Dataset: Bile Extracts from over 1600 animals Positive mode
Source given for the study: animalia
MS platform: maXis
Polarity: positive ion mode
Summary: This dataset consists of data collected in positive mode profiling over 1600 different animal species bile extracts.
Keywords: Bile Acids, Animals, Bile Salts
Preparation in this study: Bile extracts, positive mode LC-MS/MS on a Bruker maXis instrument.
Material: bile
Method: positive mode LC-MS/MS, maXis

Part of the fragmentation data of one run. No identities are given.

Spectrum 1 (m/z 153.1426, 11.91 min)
strong (>30%): 153.143
medium (5-30%): 96.086 98.090 111.100 124.103 125.094

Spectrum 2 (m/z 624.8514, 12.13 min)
strong (>30%): 622.029
medium (5-30%): 158.968 200.953 216.923 226.951 475.984 478.000 540.001 621.896 623.030

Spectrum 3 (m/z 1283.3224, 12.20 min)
strong (>30%): 226.954 1283.323
medium (5-30%): 158.962 227.932 294.946 362.924 566.898 702.854 744.863 1281.310

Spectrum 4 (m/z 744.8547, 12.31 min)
strong (>30%): 200.954
medium (5-30%): 158.922 158.967 184.073 226.952 276.901 336.932 362.937 404.868 404.918

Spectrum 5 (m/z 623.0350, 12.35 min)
strong (>30%): 393.974 477.984 540.008 558.016 623.033
medium (5-30%): 331.952 351.958 455.982 475.992 541.003

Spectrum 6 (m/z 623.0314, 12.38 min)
strong (>30%): 477.993 540.008 623.034
medium (5-30%): 331.954 393.971 413.979 455.984 475.992 541.006 558.015

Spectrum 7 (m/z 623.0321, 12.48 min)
strong (>30%): 477.990 540.004 558.014 623.033
medium (5-30%): 331.951 393.968 413.974 415.968 455.986 475.992

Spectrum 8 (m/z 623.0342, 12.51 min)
strong (>30%): 477.990 540.008 558.017 623.033
medium (5-30%): 393.972 413.976 415.973 455.986 475.994 541.013

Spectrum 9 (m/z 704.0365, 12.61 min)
strong (>30%): 644.009
medium (5-30%): 184.070 449.829 519.006 602.025 622.012 644.835 645.014

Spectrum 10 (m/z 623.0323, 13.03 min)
strong (>30%): 477.989 540.006 558.016 623.033
medium (5-30%): 331.953 393.969 413.977 415.973 455.989 475.994

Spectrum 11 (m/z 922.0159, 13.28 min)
strong (>30%): 922.015
medium (5-30%): 300.066 301.136 302.142 566.902 815.646

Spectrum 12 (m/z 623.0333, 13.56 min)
strong (>30%): 477.988 540.007 558.017 623.031
medium (5-30%): 331.953 393.970 413.980 415.970 455.987 475.993

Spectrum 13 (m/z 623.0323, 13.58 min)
strong (>30%): 477.986 540.005 558.017 623.032
medium (5-30%): 393.970 413.976 415.974 455.988 475.994 541.012
